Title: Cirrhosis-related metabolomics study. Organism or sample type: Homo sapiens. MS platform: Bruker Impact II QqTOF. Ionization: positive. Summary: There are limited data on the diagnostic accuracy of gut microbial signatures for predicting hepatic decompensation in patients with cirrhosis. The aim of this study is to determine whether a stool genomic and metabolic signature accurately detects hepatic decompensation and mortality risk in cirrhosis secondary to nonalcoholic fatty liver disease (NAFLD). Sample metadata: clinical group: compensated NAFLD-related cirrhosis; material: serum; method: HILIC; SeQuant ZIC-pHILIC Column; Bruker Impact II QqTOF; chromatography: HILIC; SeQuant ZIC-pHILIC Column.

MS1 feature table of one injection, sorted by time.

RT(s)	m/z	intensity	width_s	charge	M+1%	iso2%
1996	244.198	6.1e2	35	-	-	-
1996	251.996	5.9e2	17	-	-	-
1999	199.175	8.2e2	37	-	-	-
1999	296.124	7.3e2	24	-	-	-
1999	279.237	6.1e2	19	-	-	-
1999	364.056	5.8e2	6	-	-	-
1999	123.086	5.7e2	12	-	-	-
2000	433.250	1.0e3	117	-	-	-
2000	124.044	5.3e2	19	-	-	-
2000	723.947	4.8e2	17	-	-	-
2001	197.160	5.3e2	9	-	-	-
2002	171.107	8.9e2	16	-	-	-
2002	141.096	3.8e2	9	-	-	-
2002	344.234	7.2e2	37	-	-	-
2002	199.139	6.5e2	29	-	-	-
2002	209.161	5.3e2	11	-	-	-
2002	328.329	4.4e2	12	-	-	-
2002	314.154	3.9e2	6	-	-	-
2002	348.319	3.7e2	9	-	-	-
2005	153.071	6.2e2	20	-	-	-
2005	286.245	8.6e2	32	-	-	-
2005	113.064	7.7e2	45	-	-	-
2005	403.098	7.6e2	17	-	-	-
2005	229.206	6.1e2	53	-	-	-
2005	420.335	5.7e2	11	-	-	-
2006	251.191	6.0e2	25	-	-	-
2006	227.207	5.9e2	38	-	-	-
2006	682.500	5.3e2	16	-	-	-
2006	200.171	5.1e2	13	-	-	-
2006	167.112	4.9e2	11	-	-	-
2008	241.186	7.1e2	28	-	-	-
2008	360.325	4.3e2	10	-	-	-
2010	251.194	5.1e2	8	-	-	-
2010	97.069	4.7e2	7	-	-	-
2010	304.181	4.6e2	8	-	-	-
2010	168.076	4.3e2	10	-	-	-
2012	227.171	8.2e2	17	-	-	-
2012	403.105	7.0e2	12	-	-	-
2012	166.103	5.6e2	10	-	-	-
2012	364.050	4.8e2	10	-	-	-
2012	325.281	7.4e2	32	-	-	-
2012	391.291	6.7e2	14	-	-	-
2012	183.145	4.1e2	11	-	-	-
2013	199.103	8.2e2	19	-	-	-
2013	388.262	6.1e2	23	-	-	-
2013	312.305	5.4e2	6	-	-	-
2014	339.337	7.0e2	9	-	-	-
2014	110.064	6.5e2	18	-	-	-
2014	682.490	4.7e2	8	-	-	-
2016	347.203	6.5e2	8	-	-	-
2016	244.196	6.0e2	9	-	-	-
2016	347.207	6.0e2	11	-	-	-
2016	159.070	6.0e2	16	-	-	-
2016	251.994	5.6e2	12	-	-	-
2016	298.289	4.9e2	9	-	-	-
2018	89.064	6.9e2	13	-	-	-
2020	663.463	1.6e3	87	-	-	-
2020	153.071	5.8e2	12	-	-	-
2020	496.348	5.2e2	15	-	-	-
2020	239.156	4.8e2	10	-	-	-
2020	493.160	4.5e2	8	-	-	-
2020	113.075	5.8e2	17	-	-	-
2022	296.123	5.6e2	12	-	-	-
2022	314.152	4.3e2	6	-	-	-
2022	432.289	4.2e2	11	-	-	-
2022	419.324	6.7e2	62	-	-	-
2022	73.068	6.2e2	8	-	-	-
2022	181.128	4.5e2	11	-	-	-
2024	283.233	9.1e2	41	-	-	-
2024	311.264	6.6e2	17	-	-	-
2024	300.261	6.6e2	23	-	-	-
2024	185.159	5.1e2	16	-	-	-
2024	211.176	6.5e2	35	-	-	-
2026	213.190	5.5e2	10	-	-	-
2026	128.087	9.0e2	18	-	-	-
2026	388.264	3.5e2	5	-	-	-
2029	153.071	6.6e2	40	-	-	-
2029	452.287	5.2e2	14	-	-	-
2029	227.206	6.3e2	40	-	-	-
2029	113.075	6.0e2	28	-	-	-
2029	185.122	5.8e2	3	-	-	-
2030	163.081	5.3e2	7	-	-	-
2030	244.198	5.1e2	9	-	-	-
2031	199.138	7.1e2	20	-	-	-
2034	133.109	4.1e2	9	-	-	-
2035	119.092	7.8e2	24	-	-	-
2035	113.112	4.2e2	11	-	-	-
2035	110.064	1.1e3	11	-	-	-
2035	281.256	4.7e2	6	-	-	-
2035	253.222	4.4e2	7	-	-	-
2038	364.054	7.1e2	24	-	-	-
2038	216.128	6.1e2	13	-	-	-
2038	696.935	5.6e2	24	-	-	-
2038	344.234	6.4e2	28	-	-	-
2041	168.080	6.4e2	10	-	-	-
2041	311.267	5.7e2	18	-	-	-
2042	185.122	5.7e2	9	-	-	-
2042	328.292	5.7e2	10	-	-	-
2042	200.171	4.8e2	12	-	-	-
2042	251.998	4.3e2	9	-	-	-
2044	159.071	5.8e2	24	-	-	-
2044	723.947	5.4e2	39	-	-	-
2044	101.064	4.1e2	23	-	-	-
2045	340.043	8.4e2	89	-	-	-
2045	403.101	7.8e2	64	-	-	-
2048	339.350	7.9e2	12	-	-	-
2048	239.155	6.9e2	43	-	-	-
2048	296.123	6.0e2	26	-	-	-
2048	171.107	5.7e2	11	-	-	-
2048	199.175	5.6e2	15	-	-	-
2048	133.109	5.6e2	9	-	-	-
2048	416.223	1.1e3	53	-	-	-
2048	227.172	1.0e3	29	-	-	-
2048	561.319	6.1e2	23	-	-	-
2049	89.063	6.3e2	24	-	-	-
2049	144.070	4.0e2	7	-	-	-
2050	435.258	9.2e2	41	-	-	-
2052	286.245	6.4e2	20	-	-	-
2052	682.498	5.6e2	39	-	-	-
2052	153.097	4.7e2	12	-	-	-
2052	348.318	5.3e2	7	-	-	-
2053	155.112	8.4e2	22	-	-	-
2054	246.210	9.7e2	9	-	-	-
2054	73.069	6.6e2	13	-	-	-
2054	251.995	6.5e2	33	-	-	-
2054	163.140	5.2e2	6	-	-	-
2054	132.126	4.0e2	9	-	-	-
2056	345.213	7.5e2	81	-	-	-
2056	101.064	5.2e2	9	-	-	-
2056	339.334	5.2e2	14	-	-	-
2056	123.086	4.7e2	17	-	-	-
2058	340.040	6.4e2	32	-	-	-
2058	185.160	4.2e2	10	-	-	-
2058	251.191	7.2e2	40	-	-	-
2058	172.139	6.9e2	46	-	-	-
2058	528.277	5.8e2	10	-	-	-
2058	144.988	5.8e2	36	-	-	-
2058	241.186	5.4e2	25	-	-	-
2058	216.129	4.9e2	16	-	-	-
2059	311.265	4.7e2	10	-	-	-
2059	141.098	3.9e2	11	-	-	-
2061	213.191	5.8e2	20	-	-	-
2061	244.197	5.7e2	12	-	-	-
2061	199.138	4.6e2	6	-	-	-
2061	183.145	3.8e2	15	-	-	-
2063	331.232	4.7e2	14	-	-	-
2064	185.124	5.4e2	5	-	-	-
2068	193.149	6.4e2	7	-	-	-
2071	314.154	5.0e2	17	-	-	-
2071	117.096	4.9e2	25	-	-	-
2071	330.220	6.1e2	4	-	-	-
2073	329.218	9.6e2	108	-	-	-
2073	296.122	7.1e2	24	-	-	-
2074	153.072	7.6e2	12	-	-	-
2075	209.159	5.7e2	9	-	-	-
2075	313.281	5.3e2	11	-	-	-
2075	286.244	5.2e2	17	-	-	-
2075	163.080	4.8e2	10	-	-	-
2077	528.278	4.0e2	13	-	-	-
2078	89.075	6.7e2	12	-	-	-
2078	113.075	6.3e2	16	-	-	-
2078	227.172	5.3e2	8	-	-	-
2078	226.080	4.2e2	6	-	-	-
2078	168.080	6.2e2	15	-	-	-
2078	371.322	4.9e2	14	-	-	-
2081	228.203	2.4e3	25	1	25	-
2081	125.101	4.4e2	7	-	-	-
2084	227.178	7.4e2	13	-	-	-
2084	241.185	5.1e2	14	-	-	-
2084	419.326	4.9e2	11	-	-	-
2084	150.096	3.8e2	10	-	-	-
2085	309.235	5.2e2	15	-	-	-
2086	108.085	4.3e2	8	-	-	-
2088	237.177	5.0e2	7	-	-	-
2088	227.207	4.4e2	7	-	-	-
2090	163.139	5.2e2	9	-	-	-
2092	185.159	6.3e2	11	-	-	-
2093	185.123	5.7e2	13	-	-	-
